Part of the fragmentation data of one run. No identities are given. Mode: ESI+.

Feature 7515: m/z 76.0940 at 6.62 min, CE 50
质荷比  相对强度
59.0675  100
76.0941  80
60.0672  14
58.0650  4

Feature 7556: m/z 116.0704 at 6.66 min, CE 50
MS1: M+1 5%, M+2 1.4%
质荷比  相对强度
70.0650  100
116.0704  22

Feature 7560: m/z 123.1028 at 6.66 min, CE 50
质荷比  相对强度
76.0940  100
59.0675  20

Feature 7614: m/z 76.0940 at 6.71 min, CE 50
质荷比  相对强度
59.0675  100
76.0941  82
60.0673  13
58.0650  4

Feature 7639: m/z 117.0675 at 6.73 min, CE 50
质荷比  相对强度
71.0683  100
70.0650  27
72.0806  5

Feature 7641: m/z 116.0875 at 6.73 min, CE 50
质荷比  相对强度
70.0650  100

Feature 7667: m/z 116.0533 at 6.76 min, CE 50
质荷比  相对强度
70.0650  100

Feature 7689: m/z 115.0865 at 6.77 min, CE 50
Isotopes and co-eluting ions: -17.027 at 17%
质荷比  相对强度
70.0650  100

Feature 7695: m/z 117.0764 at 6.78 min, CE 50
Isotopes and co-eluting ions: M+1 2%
质荷比  相对强度
71.0683  100
70.0650  28
117.0741  27

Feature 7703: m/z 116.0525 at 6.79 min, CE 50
质荷比  相对强度
70.0650  100

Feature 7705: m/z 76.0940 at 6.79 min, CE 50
质荷比  相对强度
59.0675  100
76.0940  83
60.0672  13
58.0650  9
57.0520  3

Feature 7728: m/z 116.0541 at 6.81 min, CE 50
质荷比  相对强度
70.0650  100

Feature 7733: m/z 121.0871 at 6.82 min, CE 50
质荷比  相对强度
74.0784  100
121.0871  18

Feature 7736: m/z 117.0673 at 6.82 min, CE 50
质荷比  相对强度
71.0683  100
70.0650  29

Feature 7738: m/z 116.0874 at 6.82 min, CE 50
质荷比  相对强度
70.0650  100

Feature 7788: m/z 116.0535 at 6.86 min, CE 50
质荷比  相对强度
70.0650  100

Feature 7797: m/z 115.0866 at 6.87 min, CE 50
质荷比  相对强度
70.0650  100

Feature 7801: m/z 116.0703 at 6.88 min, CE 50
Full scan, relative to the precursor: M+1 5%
质荷比  相对强度
70.0650  100
116.0704  23

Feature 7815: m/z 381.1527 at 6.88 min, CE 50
质荷比  相对强度
381.1563  100
67.0309  90
94.0158  87
65.0033  87

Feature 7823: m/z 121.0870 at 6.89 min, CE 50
质荷比  相对强度
74.0784  100
121.0872  18

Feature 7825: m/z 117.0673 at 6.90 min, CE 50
质荷比  相对强度
71.0683  100
70.0650  28

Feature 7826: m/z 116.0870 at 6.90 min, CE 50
质荷比  相对强度
70.0650  100

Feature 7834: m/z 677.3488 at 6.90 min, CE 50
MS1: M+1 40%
质荷比  相对强度
318.1450  100
86.0967  92
221.0921  83
175.0871  65
72.0808  43
265.1118  29
552.0121  28
154.0110  27
579.1514  27

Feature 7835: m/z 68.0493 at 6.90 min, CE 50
质荷比  相对强度
68.0494  100
41.0385  4

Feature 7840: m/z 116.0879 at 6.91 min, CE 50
质荷比  相对强度
70.0650  100

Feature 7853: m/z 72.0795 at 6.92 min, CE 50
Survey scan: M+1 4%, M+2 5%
质荷比  相对强度
55.0541  100
72.0806  92
57.0572  14

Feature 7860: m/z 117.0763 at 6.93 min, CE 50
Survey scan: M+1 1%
质荷比  相对强度
71.0683  100
70.0650  28
117.0740  28

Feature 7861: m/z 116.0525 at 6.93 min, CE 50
质荷比  相对强度
70.0650  100

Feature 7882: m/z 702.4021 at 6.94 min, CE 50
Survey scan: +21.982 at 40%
质荷比  相对强度
228.4242  100
187.1079  37
228.3669  28
228.4488  23
86.0966  15
94.3461  15
122.5592  14

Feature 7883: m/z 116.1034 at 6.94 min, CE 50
质荷比  相对强度
70.0650  100

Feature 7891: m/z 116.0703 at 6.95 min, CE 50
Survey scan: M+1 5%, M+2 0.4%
质荷比  相对强度
70.0650  100
116.0704  24

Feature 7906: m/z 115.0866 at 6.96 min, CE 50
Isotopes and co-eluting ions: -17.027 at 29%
质荷比  相对强度
70.0650  100

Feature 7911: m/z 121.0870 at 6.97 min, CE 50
质荷比  相对强度
74.0784  100
121.0870  19

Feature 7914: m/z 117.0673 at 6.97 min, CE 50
质荷比  相对强度
71.0683  100
70.0650  28

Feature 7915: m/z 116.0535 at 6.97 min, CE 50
质荷比  相对强度
70.0650  100

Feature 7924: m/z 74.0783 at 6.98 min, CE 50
质荷比  相对强度
74.0784  100
56.0493  17
57.0333  10
69.3432  1
46.0646  1
42.3014  1
54.2758  1
50.0109  1
47.2060  1
41.2013  1

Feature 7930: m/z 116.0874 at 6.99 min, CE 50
质荷比  相对强度
70.0650  100

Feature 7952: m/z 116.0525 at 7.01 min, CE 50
质荷比  相对强度
70.0650  100

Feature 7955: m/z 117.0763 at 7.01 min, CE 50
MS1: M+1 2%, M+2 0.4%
质荷比  相对强度
71.0683  100
70.0650  30
117.0741  29

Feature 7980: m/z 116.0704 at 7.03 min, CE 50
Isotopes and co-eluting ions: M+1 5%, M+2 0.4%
质荷比  相对强度
70.0650  100
116.0705  23

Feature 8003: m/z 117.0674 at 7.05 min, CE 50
质荷比  相对强度
71.0683  100
70.0650  28

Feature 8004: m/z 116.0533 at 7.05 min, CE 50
质荷比  相对强度
70.0650  100

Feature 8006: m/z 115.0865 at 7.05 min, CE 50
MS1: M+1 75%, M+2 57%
质荷比  相对强度
70.0650  100
115.0863  3

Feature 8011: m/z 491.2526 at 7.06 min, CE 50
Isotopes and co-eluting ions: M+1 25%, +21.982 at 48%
质荷比  相对强度
70.0651  100
420.1474  92
177.9765  39
213.1225  38

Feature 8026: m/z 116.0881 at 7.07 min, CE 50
质荷比  相对强度
70.0650  100

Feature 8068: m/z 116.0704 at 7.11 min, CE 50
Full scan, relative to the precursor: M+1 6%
质荷比  相对强度
70.0650  100
116.0705  23

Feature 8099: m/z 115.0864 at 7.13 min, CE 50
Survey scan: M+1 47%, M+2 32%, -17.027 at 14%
质荷比  相对强度
70.0650  100
115.0864  3

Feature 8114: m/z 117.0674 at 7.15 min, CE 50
质荷比  相对强度
71.0683  100
70.0650  28

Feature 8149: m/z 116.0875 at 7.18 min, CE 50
质荷比  相对强度
70.0650  100

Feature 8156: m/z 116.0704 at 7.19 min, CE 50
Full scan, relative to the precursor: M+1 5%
质荷比  相对强度
70.0650  100
116.0705  23

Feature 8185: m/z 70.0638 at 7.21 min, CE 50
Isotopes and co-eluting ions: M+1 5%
质荷比  相对强度
70.0650  100
43.0541  1
68.0493  1

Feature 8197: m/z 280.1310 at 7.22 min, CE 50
质荷比  相对强度
70.0650  100
71.0683  37

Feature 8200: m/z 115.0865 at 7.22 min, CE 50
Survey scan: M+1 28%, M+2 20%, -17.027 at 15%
质荷比  相对强度
70.0650  100
115.0865  5

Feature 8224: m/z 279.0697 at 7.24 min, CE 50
质荷比  相对强度
70.0650  100

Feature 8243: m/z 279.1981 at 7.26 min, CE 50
质荷比  相对强度
70.0650  100

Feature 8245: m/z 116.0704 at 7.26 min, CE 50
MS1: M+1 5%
质荷比  相对强度
70.0650  100
116.0705  23

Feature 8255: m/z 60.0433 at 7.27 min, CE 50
质荷比  相对强度
60.0443  100
43.0178  32
42.0338  17

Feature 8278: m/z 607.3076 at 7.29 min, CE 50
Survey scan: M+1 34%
质荷比  相对强度
228.4070  100
70.0651  51
90.1481  24
203.2399  21
437.5671  21
79.7334  20
158.7661  20
216.9017  19

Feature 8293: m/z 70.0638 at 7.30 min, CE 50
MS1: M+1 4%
质荷比  相对强度
70.0650  100
43.0541  1
68.0493  1

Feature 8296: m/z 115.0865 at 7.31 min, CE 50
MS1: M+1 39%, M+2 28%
质荷比  相对强度
70.0650  100
115.0863  6

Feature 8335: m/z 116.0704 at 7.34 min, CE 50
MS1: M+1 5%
质荷比  相对强度
70.0650  100
116.0705  22

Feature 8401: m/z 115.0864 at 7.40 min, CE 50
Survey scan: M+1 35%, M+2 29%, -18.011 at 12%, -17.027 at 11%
质荷比  相对强度
70.0650  100
115.0863  5

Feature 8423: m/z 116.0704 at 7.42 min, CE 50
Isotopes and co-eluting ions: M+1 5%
质荷比  相对强度
70.0650  100
116.0705  24

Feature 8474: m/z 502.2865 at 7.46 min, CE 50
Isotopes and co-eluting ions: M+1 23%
质荷比  相对强度
228.4169  100
88.0163  16
109.7578  14
72.0807  14
118.4918  14
68.9128  14
68.8461  13
66.2319  12

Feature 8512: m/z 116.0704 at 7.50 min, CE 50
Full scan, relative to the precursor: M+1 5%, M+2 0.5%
质荷比  相对强度
70.0650  100
116.0705  25

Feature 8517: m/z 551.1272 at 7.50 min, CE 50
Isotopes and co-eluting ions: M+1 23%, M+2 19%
质荷比  相对强度
295.0454  100
193.9978  10
251.0202  5

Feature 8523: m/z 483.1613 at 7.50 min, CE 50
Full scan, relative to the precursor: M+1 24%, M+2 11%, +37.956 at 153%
质荷比  相对强度
228.4041  100
228.4352  64
110.0714  58
94.3813  25
172.9255  23
157.4616  21
342.3601  21
166.5350  20
102.6234  20
177.4333  20

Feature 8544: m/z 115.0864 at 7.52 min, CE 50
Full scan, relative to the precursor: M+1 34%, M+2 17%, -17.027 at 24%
质荷比  相对强度
70.0650  100
115.0866  7

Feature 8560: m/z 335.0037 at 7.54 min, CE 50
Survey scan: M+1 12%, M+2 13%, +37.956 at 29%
质荷比  相对强度
228.4175  100
205.9625  17
83.4615  7
101.1878  6
72.0027  6
86.5685  6
332.8805  6
70.1261  5

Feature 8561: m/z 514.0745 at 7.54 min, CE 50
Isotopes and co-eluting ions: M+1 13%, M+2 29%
质荷比  相对强度
295.0474  100
257.9931  49
55.9081  31
296.7480  29

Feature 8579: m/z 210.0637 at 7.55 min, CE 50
质荷比  相对强度
70.0651  100
112.4707  98
197.8505  97
199.5204  93
101.2834  92
179.9526  92
65.4267  89
65.8504  88

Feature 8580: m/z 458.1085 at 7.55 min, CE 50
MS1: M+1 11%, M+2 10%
质荷比  相对强度
243.9180  100
414.0847  65
458.1064  64
70.0653  30
84.0812  27

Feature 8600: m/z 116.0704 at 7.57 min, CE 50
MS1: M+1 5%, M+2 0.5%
质荷比  相对强度
70.0650  100
116.0705  23

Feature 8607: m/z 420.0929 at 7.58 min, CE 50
质荷比  相对强度
228.4240  100
420.0932  48
291.0529  45
62.6733  32
273.5665  31
273.8919  30
94.1472  28
57.0984  28
100.3549  28
54.5256  26

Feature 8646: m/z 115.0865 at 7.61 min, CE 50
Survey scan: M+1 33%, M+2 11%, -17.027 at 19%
质荷比  相对强度
70.0650  100
115.0865  6

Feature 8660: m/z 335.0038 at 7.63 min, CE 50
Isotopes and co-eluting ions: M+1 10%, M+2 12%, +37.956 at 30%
质荷比  相对强度
228.4257  100
228.3947  19
140.5705  10
72.6686  10
268.2199  9
129.9739  9

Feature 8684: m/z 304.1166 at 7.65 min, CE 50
质荷比  相对强度
91.0541  100
58.0650  42
212.2382  19
84.0805  5

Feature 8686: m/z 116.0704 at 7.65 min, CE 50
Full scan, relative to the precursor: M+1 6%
质荷比  相对强度
70.0650  100
116.0704  23

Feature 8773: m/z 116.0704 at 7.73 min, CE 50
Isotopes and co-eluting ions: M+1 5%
质荷比  相对强度
70.0650  100
116.0705  23

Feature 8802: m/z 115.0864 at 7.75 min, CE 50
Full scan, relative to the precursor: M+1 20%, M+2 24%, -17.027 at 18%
质荷比  相对强度
70.0650  100
115.0864  6

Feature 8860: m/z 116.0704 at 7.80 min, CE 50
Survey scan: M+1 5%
质荷比  相对强度
70.0650  100
116.0705  21

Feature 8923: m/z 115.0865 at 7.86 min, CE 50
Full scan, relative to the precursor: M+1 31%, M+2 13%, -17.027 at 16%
质荷比  相对强度
70.0650  100
115.0864  7

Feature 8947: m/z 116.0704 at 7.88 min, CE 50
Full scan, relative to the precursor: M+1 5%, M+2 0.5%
质荷比  相对强度
70.0650  100
116.0705  23

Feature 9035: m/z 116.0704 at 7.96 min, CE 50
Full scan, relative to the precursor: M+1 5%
质荷比  相对强度
70.0650  100
116.0704  23

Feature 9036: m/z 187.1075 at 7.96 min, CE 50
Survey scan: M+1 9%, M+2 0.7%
质荷比  相对强度
70.0650  100
187.1079  4

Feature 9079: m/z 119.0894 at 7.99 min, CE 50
质荷比  相对强度
73.0840  100
72.0807  32
91.0545  26
56.0575  19

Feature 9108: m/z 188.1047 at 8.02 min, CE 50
质荷比  相对强度
70.0650  100
71.0683  86

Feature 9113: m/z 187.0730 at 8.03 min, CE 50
质荷比  相对强度
70.0650  100

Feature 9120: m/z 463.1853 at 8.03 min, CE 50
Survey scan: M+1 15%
质荷比  相对强度
70.0649  100
228.4076  82
228.4321  81
381.0997  63
97.7590  62
72.0807  58
91.1872  58

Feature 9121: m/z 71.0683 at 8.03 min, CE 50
质荷比  相对强度
71.0683  100
59.2867  1

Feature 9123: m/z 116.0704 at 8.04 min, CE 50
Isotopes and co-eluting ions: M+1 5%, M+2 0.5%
质荷比  相对强度
70.0650  100
116.0705  23

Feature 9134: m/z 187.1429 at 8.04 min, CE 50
质荷比  相对强度
70.0650  100

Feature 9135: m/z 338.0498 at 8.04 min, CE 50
质荷比  相对强度
228.4046  100
228.4368  49
70.0651  24
119.4045  12

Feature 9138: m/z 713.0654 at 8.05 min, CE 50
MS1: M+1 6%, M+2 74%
质荷比  相对强度
228.4046  100
228.4286  98
82.0899  70
92.8425  63
237.8770  62
94.5787  62

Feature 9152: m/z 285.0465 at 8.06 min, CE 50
质荷比  相对强度
140.1434  100
84.0809  63
66.0867  33
78.9010  33
112.9003  32
110.0706  31
126.0100  31
103.0032  28

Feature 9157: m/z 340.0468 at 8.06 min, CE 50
质荷比  相对强度
70.0651  100
110.0711  88
100.8744  53
144.8871  51
338.2871  45
295.8914  44
86.8761  44

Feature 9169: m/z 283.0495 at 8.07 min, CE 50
质荷比  相对强度
228.4091  100
228.4395  29
85.4767  13
271.3220  12
86.0960  12

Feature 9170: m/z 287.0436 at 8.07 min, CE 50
质荷比  相对强度
228.4038  100
228.4351  60
84.0803  43
96.6294  30
261.8776  28
94.2913  26
154.1056  25
75.3785  25
159.6539  24
71.8431  23

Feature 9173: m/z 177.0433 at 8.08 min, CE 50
质荷比  相对强度
83.1890  100
94.9798  91
127.2978  86
173.3099  84
49.8180  84

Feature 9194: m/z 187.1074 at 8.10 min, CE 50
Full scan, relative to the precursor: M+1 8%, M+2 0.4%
质荷比  相对强度
70.0650  100
187.1076  4

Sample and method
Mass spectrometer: Thermo Orbitrap Exploris 240
Run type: pooled QC
Sample: material: Bacterial cells
Project: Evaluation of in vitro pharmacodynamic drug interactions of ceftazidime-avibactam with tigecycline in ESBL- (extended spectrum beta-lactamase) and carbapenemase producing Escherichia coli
